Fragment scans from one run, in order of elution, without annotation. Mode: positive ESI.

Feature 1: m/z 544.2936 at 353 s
>33%: [126.0232	462.2673	480.2757	481.2854	498.4921	506.2927	507.4999]
8-33%: [131.0852	160.1178	161.1340	173.1337	183.1190	185.1329	210.0610	211.1519	227.1833	237.1596	253.1250	278.2066	281.1921	319.2474	321.9270	335.9482	337.2540	355.2652	402.1175	483.2908	488.2820	507.3094	507.9996	508.2921	510.2437	526.5048	542.2543]
<8%: [149.0126	272.9995]

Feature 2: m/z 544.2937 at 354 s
>33%: [126.0219	462.2663	480.2770	498.4947	506.2955	507.4966]
8-33%: [95.0114	143.0845	159.1189	169.1019	175.1468	183.1204	199.1470	227.1828	228.1781	229.9222	231.1718	253.1939	254.2015	288.1292	308.2473	335.2724	337.2529	355.2585	395.4853	415.3188	451.2844	463.2757	474.2694	481.2750	482.2834	488.2807	490.3209	498.2918	507.3038	510.0072]

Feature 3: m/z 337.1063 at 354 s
>33%: [337.1097]
8-33%: [98.9930	99.9895	123.0798	137.1326	141.1302	145.1033	157.0212	158.0963	161.0135	163.1116	169.0676	172.0894	173.1298	193.1040	193.1245	195.1167	199.1438	205.0307	208.9696	210.8602	225.0208	225.9292	229.0543	234.1265	256.1205	259.8420	273.0396	275.0936	283.0922	293.1350	315.0225	315.8175	325.9973	335.1757	335.2224]

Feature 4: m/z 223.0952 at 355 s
>33%: [223.0937]
8-33%: [159.9705	183.0053	201.0097	219.0172]
<8%: [84.9601	115.9578	118.9855	119.0836	121.0907	131.0044	134.9316	135.0436	157.0209	157.9346	162.9707	163.0726	164.0373	164.0746	164.9939	165.0818	171.0703	177.0780	177.9802	182.9433	186.9196	188.9628	198.9627	200.0848	201.9823	205.1035	205.1625	207.0847]

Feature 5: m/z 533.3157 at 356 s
>33%: [159.1193	163.1113	187.1515	211.1526	251.1764	253.1929	283.2370	357.2466	363.3124	381.3169	399.3201	415.3262	417.3404	418.3439	435.3458	462.2712	479.2823	480.2845	494.3028	497.2915	498.2889]
8-33%: [125.0968	155.0872	183.1123	184.0733	186.1366	197.1367	243.1735	271.2037	314.9850	400.3326	413.2724	414.0561	461.2894	465.7253	516.2982]

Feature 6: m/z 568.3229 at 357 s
>33%: [104.1079	184.0761	473.3257	491.3398	566.3110]
8-33%: [86.0967	115.0879	145.1003	153.0049	159.1230	163.0162	167.0831	246.8961	266.8318	271.1086	279.0801	302.1378	309.0702	319.1358	339.2795	397.1571	402.2545	402.6692	434.3058	455.3370	472.2110	474.9482	476.9867	486.3794	504.5822	523.0623	534.2199	552.2357	554.3118	565.1862	568.3233]

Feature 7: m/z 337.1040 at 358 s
>33%: [337.1049]
8-33%: [84.0832	115.0728	117.9511	121.0978	123.1185	131.0025	139.0032	144.0310	149.0593	161.1299	167.1038	176.9521	183.0679	197.0804	212.9429	213.0996	213.9430	215.0167	219.1599	219.8419	230.1686	233.0753	247.1686	254.1008	273.1703	282.2256	291.1873	299.2333	300.2355	312.9483	317.1555	321.1305	331.2159	332.2183	335.2360]

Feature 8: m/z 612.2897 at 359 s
>33%: [571.2584	589.2812	590.2812	607.2858	608.2899	612.2955]
8-33%: [180.9472	184.0775	201.1172	227.1800	275.9922	293.1713	317.1705	415.3284	419.2585	433.0877	437.2660	455.2712	473.2954	500.2135	514.4894	516.1829	523.0853	535.2338	544.2372	553.2490	554.2492	555.2579	572.2683	583.7457	587.2755	589.0557	592.2746	599.0776	609.2668	609.3012]

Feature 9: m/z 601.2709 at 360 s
>33%: [601.2726]
8-33%: [562.2735	583.2582	598.2949	599.2961]
<8%: [128.0226	199.1506	209.1337	251.1523	294.0623	393.9219	414.2080	419.2606	431.2629	435.2600	437.2694	449.2907	467.2976	485.2990	493.2399	529.2319	532.2469	542.2601	544.2845	547.2363	560.2856	561.2739	564.2811	565.2571	566.2861	574.7512	576.2459	580.2848	583.3021	596.2863	598.7653]

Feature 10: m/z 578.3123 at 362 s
>33%: [148.0051	542.2979	578.3104]
8-33%: [184.0756	201.1679	253.1966	416.2872	418.3090	448.2135	522.3325	524.2792	534.2113	543.2974	544.3019	554.2606	558.2595	560.2994	575.2604	575.3026	576.2537]
<8%: [86.0962	89.0618	135.1215	137.1307	252.1955	377.2807	417.2825	419.2876	430.3341	463.7213	503.3025	504.3071	505.3077	525.2851	561.3064	562.3224]

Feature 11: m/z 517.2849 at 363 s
>33%: [239.1783	253.1958	347.2743	365.2831	366.2902	383.2981	401.3070	445.2433	462.2658]
8-33%: [126.0241	157.0990	159.1173	169.1034	183.1172	209.1332	213.1652	215.1391	227.1788	237.1627	240.1845	251.1774	254.1996	265.1939	269.1917	279.2075	287.2040	297.2187	305.2279	337.2531	348.2789	384.2987	402.3133	463.2697	480.2781	481.2774	514.2784]

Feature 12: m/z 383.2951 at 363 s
>33%: [347.2729	365.2896	383.2919]
8-33%: [81.0724	95.0828	107.0879	121.1032	130.0530	134.0704	161.1353	169.1037	172.1162	175.9989	183.1176	184.0798	185.1399	187.1552	199.1516	208.1278	222.1480	229.2025	238.0889	241.1949	251.1739	253.1948	253.8759	254.1936	265.1890	271.1714	292.2069	293.2285	331.1842	339.0016	346.9765	361.1149	366.2748]

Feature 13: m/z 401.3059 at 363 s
>33%: [365.2827	383.2859	401.3061]
8-33%: [109.1077	119.0838	121.1040	131.0862	142.0779	143.0967	157.1011	159.1237	169.1004	184.0726	189.1607	199.1428	224.0938	225.1181	239.1754	245.0758	253.0754	270.1897	270.2299	279.9580	297.2283	299.2368	307.2475	308.2444	309.2242	333.2445	347.2738	356.2966	365.2296	366.2845	380.1509	385.3110	399.2058]

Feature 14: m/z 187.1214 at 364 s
>33%: [163.1142	187.1216]
8-33%: [75.0286	84.9604	89.0422	93.0720	95.0851	99.0616	101.0610	108.0453	109.0604	111.1196	113.9629	117.9358	118.9386	128.9428	132.0465	138.0422	146.9962	150.0762	150.1356	151.1991	163.9378	164.9825	169.0883	171.0997	174.0490]
<8%: [108.9563	114.9176	145.9339	164.1178	181.9505]

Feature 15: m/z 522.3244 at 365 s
>33%: [126.0211	504.3149	522.3231]
8-33%: [119.0868	131.0888	147.1186	159.1163	160.1224	161.1331	173.1350	175.1509	183.1146	187.1524	188.1151	199.1483	211.1484	222.0799	227.1804	241.1979	248.0973	253.1917	255.2143	256.9619	337.2687	380.3072	480.4736	485.2482	505.3159	506.3060	509.7338]
<8%: [105.0714	148.0037	237.1526	273.2186	483.2850	503.3062]

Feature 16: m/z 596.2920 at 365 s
>33%: [596.2925]
8-33%: [560.2696	578.2855	594.2766]
<8%: [184.0723	208.0666	405.2441	420.2661	434.2771	441.2748	442.2632	453.2816	462.2714	476.2121	488.2194	502.6793	529.2205	530.2548	531.2656	536.2321	542.2600	543.2649	554.2464	555.2289	556.2360	558.2473	559.2374	561.2734	562.2727	576.2520	579.2850	580.2924	593.2441	593.3238	594.3240	594.3539]

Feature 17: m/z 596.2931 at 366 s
>33%: [596.2933]
8-33%: [560.2708	578.2844	579.2829]
<8%: [104.1031	184.0749	209.0820	231.9934	253.1915	284.0464	289.0741	321.1277	337.1804	421.9113	443.2400	479.3107	501.1862	530.2552	531.2604	542.2697	548.2640	554.2397	555.2322	558.2573	561.2703	562.2691	564.2530	571.2562	575.2676	576.2494	580.2685	583.2642	593.2535	593.3364	594.2745	594.3243]

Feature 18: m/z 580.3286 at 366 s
>33%: [148.0054	544.3101	580.3228]
8-33%: [143.0894	149.0004	150.0001	411.3216	418.3128	419.3088	429.3347	469.3375	487.3428	500.4059	504.3137	505.3511	526.2963	527.3000	545.3089	546.3144	558.2451	562.3189	578.3083]
<8%: [157.9607	191.1072	191.9282	194.1076	279.1667	336.9591	378.1684	407.2471	412.3270	416.2892	508.3170	561.2696	563.3195	578.7698]

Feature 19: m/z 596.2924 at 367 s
>33%: [596.2960]
8-33%: [184.0739	189.0550	231.9921	314.0354	351.0840	363.1658	521.1558	536.2336	542.2085	553.2508	555.2294	558.2545	560.2775	561.2706	562.2803	578.2776	593.3394	594.2814]
<8%: [104.1094	106.1120	124.9884	143.0861	204.1022	366.1695	450.2602	463.2721	466.1906	467.2763	473.2180	521.2314	542.2673	556.2259	577.2688	580.2932	583.2610]

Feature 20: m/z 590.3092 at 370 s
>33%: [184.0742	590.3104]
8-33%: [504.2672]
<8%: [94.0788	104.1091	105.1187	113.0679	159.0120	185.0776	191.1115	215.1226	243.0274	255.1728	257.0793	262.1061	263.1216	335.2483	337.2591	338.1215	369.0778	395.1837	414.1229	418.0322	442.0331	449.1664	462.2641	468.2307	475.7044	501.2282	515.2874	533.3093	535.2150	558.2667	569.6248	572.3216	588.3896]

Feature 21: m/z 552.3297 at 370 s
>33%: [184.0747	552.3285]
8-33%: [104.1098]
<8%: [86.0960	124.9980	162.9353	240.1027	258.1142	319.0336	351.2573	393.2823	412.2116	437.3042	517.3129	520.3002	526.9979	527.4960	534.3179	539.2288]

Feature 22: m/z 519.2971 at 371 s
>33%: [148.0058	385.3094	464.2834	465.2722	483.2739	486.2663	504.2756]
8-33%: [126.0212	135.1186	147.1195	159.1165	187.1488	201.1638	215.1842	227.1786	253.1910	321.2554	339.2705	349.2898	367.2977	386.3129	387.3161	403.3224	404.3287	462.2671	463.2645	466.2706	480.2732	481.2784	482.2900	484.2861	485.2940	502.2278	505.2740	507.5030	517.3214]

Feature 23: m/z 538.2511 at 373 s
>33%: [502.2298	538.2501]
8-33%: [503.2323	520.2396]
<8%: [127.0732	147.1163	159.1191	184.0697	204.9747	213.1271	222.9807	321.1503	352.1986	392.2369	412.2188	432.1479	448.1808	472.1988	495.2349	504.2261	505.2209	505.2474	506.2866	507.4725	519.2331	521.2466	522.2515	523.2324	529.7496	536.2390]

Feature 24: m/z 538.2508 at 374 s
>33%: [502.2288	538.2506]
8-33%: [503.2334	520.2397]
<8%: [104.1084	179.0887	204.9762	205.9853	217.9771	222.9833	241.9951	276.1264	365.2130	446.1590	448.1808	450.2033	450.7853	477.2015	484.2122	487.1959	498.4895	504.2361	508.4712	511.7428	521.2443	522.2440	524.2521	529.2515	536.2349]

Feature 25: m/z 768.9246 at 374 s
>33%: [464.2825	465.2858	502.2289]
8-33%: [126.0221	201.1639	215.1791	339.2688	466.2842	482.2888	486.2615	503.2283	520.2352	522.2819	538.2498]
<8%: [121.1028	133.1019	147.1171	153.1288	159.1151	161.1320	177.1256	184.0735	191.1395	202.1712	208.0695	222.0813	241.1955	382.2086	464.1985	483.2937	487.2704	500.2998	504.2274	521.2426	524.2759	540.2496]

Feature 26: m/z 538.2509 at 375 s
>33%: [502.2294	538.2503]
8-33%: [503.2296	520.2392]
<8%: [125.0954	204.9679	205.9788	245.9352	266.0362	285.1252	321.1856	353.0238	408.1615	410.1739	412.2482	420.2580	448.1823	454.7012	462.2215	467.1884	484.2281	485.2229	485.6911	486.2021	498.4814	504.2313	506.2188	507.4961	520.7529	521.2471	522.2596	523.2263	524.2286	529.2337	535.3260	536.2482]

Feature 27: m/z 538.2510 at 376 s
>33%: [538.2505]
8-33%: [502.2299	503.2325	520.2389]
<8%: [185.0772	197.1324	198.1395	204.9684	215.1383	229.1513	282.1211	335.8110	362.1196	362.1822	403.7028	409.1606	437.1856	461.3172	464.2719	465.2929	484.2174	485.2138	489.5070	498.4866	500.2201	504.2393	506.2287	507.5284	511.2465	517.1886	519.2048	521.2458	522.2413	523.2444	532.8757	536.2295]

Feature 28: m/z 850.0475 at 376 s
>33%: [807.9973]
8-33%: [227.9294	319.9364	502.2246	538.2537	539.2584	808.9974	850.0367]
<8%: [175.9920	184.0681	195.9510	228.9086	236.9591	246.0135	247.9421	299.9361	339.2728	388.9908	413.1422	451.9399	495.2750	504.2593	520.2419	529.1294	542.2712	543.9542	544.2564	556.2595	557.2407	577.2033	675.9870	798.9050	808.9249	810.0189	825.3947	829.4331]

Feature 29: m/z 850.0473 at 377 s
>33%: [808.0011]
8-33%: [563.9588	809.0066	850.0526]
<8%: [87.0453	95.0095	175.9913	184.0739	185.1005	215.9702	216.9545	248.9181	262.9217	283.1350	297.9308	319.9352	339.9338	341.9197	358.9449	451.9607	502.2280	503.2395	504.2711	520.2332	538.2479	543.9518	564.9421	590.2806	606.2236	614.2502	675.9941	676.9748	684.5452	769.0412	788.4016	810.0077]

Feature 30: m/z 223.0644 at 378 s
>33%: [207.0327	223.0639]
8-33%: [159.9683	191.0017	208.0354	209.0134	211.0110]
<8%: [98.0623	111.0216	124.0137	133.0877	134.9484	151.1278	165.1322	166.0551	167.0712	168.9330	171.0138	175.0296	177.0521	177.9583	178.9472	179.0627	186.0817	189.1272	190.9656	192.0024	192.9941	195.9678	196.9772	200.9693	207.0945	210.0127	215.0663	219.0830	220.9529]

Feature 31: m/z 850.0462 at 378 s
>33%: [807.9995]
8-33%: [675.9738	809.0032	850.0554]
<8%: [104.1079	137.9922	169.1054	175.0303	184.0755	216.9544	248.9182	250.9118	251.9090	265.0114	299.9262	319.9375	320.9162	384.1678	409.9583	417.3054	463.3245	468.2491	504.2805	537.3185	568.2324	589.2722	666.5367	692.6298	693.9850	695.9828	719.1575	762.8188	768.7963	772.6819	785.0095	821.4129]

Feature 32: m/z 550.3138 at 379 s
>33%: [184.0740	550.3129]
8-33%: [104.1074	124.9999	453.3522	532.3027]
<8%: [86.0975	105.1134	185.0753	197.0782	199.1508	213.1661	293.2021	294.2089	379.1455	381.3167	382.3181	399.3275	400.3272	417.3315	418.3373	435.3482	452.2677	454.3618	468.3691	469.3410	473.3159	475.3434	507.0652	515.9814	526.9906	527.4881	534.3172	536.2147	542.0447	548.2839]

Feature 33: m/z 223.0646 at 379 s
>33%: [207.0334	209.0137	223.0627]
8-33%: [85.0662	101.9496	118.9948	120.9795	121.0669	121.1039	130.9990	133.0162	135.9686	163.1172	168.9387	175.9802	176.0631	177.9630	180.9557	180.9811	182.9857	189.9950	191.0011	191.9983	192.9833	219.0841]
<8%: [84.9611	89.0600	92.0571	139.9239	200.8914	208.0295	220.1343]

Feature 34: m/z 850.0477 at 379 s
>33%: [807.9992]
8-33%: [299.9221	543.9536	809.0137	850.0488]
<8%: [155.9833	167.1656	175.9897	192.9598	212.1463	227.9242	228.9116	246.9187	248.9155	265.9457	284.1337	295.1931	323.0722	371.9406	411.2091	411.9363	421.2345	454.1349	472.7814	485.5218	520.2791	564.9703	571.2515	582.2764	584.2474	594.2457	656.2031	675.1899	676.2455	807.9199	809.9827]

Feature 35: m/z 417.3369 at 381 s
>33%: [161.1327	184.0734	399.3210	417.3374]
8-33%: [115.0774	119.0891	123.0392	147.1171	148.1208	149.0442	149.1299	159.0631	161.1109	175.1508	185.1306	187.1490	199.1488	209.0799	209.1342	231.1712	250.1857	255.2285	256.9979	265.1396	281.0556	291.2309	301.1292	304.1351	322.2149	335.0982	370.1344	380.1425	381.3114	384.1509	397.3149	401.1575]

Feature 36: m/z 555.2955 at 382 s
>33%: [184.0742	475.3402]
8-33%: [104.1067	457.3261	476.3448	477.3449	552.3274	553.2917	553.3250	555.3005]
<8%: [85.0282	123.0416	125.0004	159.1155	174.0715	183.1132	217.0175	248.0988	254.1997	329.1443	333.1917	381.3199	417.3324	420.1415	439.3209	453.2007	455.3128	465.2498	473.2778	473.3370	474.3226	518.2276	518.2926	522.3401	525.1684	536.2280]

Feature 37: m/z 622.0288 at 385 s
>33%: [622.0287]
8-33%: [540.0028]
<8%: [182.9704	212.9161	225.9314	227.9281	228.9084	229.9212	232.9262	243.9428	245.9372	246.9234	247.9325	248.9845	250.9116	265.9436	267.9406	269.9366	270.9201	274.9313	287.9476	288.9335	289.9415	290.9430	291.9395	331.9571	349.9675	351.9636	353.9576	373.9586	393.9699	413.9706	455.9919	475.9913	477.9896	558.0124]

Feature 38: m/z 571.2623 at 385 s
>33%: [571.2589]
8-33%: [437.2739	553.2473]
<8%: [104.1112	136.9214	177.1102	184.0726	309.1464	331.0530	402.2178	419.2668	421.2436	435.1594	435.2496	438.2748	439.3212	453.2620	455.2794	456.2947	457.3259	458.3435	473.2916	475.3387	476.3401	491.3186	513.2258	517.2280	518.2310	519.2285	535.2384	536.2477	554.2507	555.2935	556.2914	568.3359	569.2674]

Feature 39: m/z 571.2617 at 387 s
>33%: [571.2615]
8-33%: [517.2261	553.2545]
<8%: [89.0585	111.0824	116.0779	160.1231	184.0764	220.9784	236.1084	255.1190	257.1376	395.2254	400.8312	417.2372	419.2736	437.2717	438.2743	441.1060	455.2798	457.3314	458.3267	463.1881	473.3075	475.3382	491.3043	506.1401	526.9922	535.2380	536.2439	550.3247	554.2559	555.2582	555.3007	556.3012	568.3147]

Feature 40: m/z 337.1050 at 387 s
>33%: [337.1036]
8-33%: [193.0314	196.9016	198.0175	202.9381	207.1343	226.0484	266.0538	275.0931	335.1774]
<8%: [99.0816	157.1076	158.9818	164.0806	177.0324	193.0020	221.0489	223.0784	227.0547	271.0204	277.1464	291.1548	297.0891	300.9659	307.0991	313.2044	318.1420	332.9736	335.1322	335.2205]

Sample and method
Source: Mus musculus
Instrument: maXis 4G
Extract: methanol
Setting: germ-free
Dose: undiluted
Material: portal vein blood plasma
Study: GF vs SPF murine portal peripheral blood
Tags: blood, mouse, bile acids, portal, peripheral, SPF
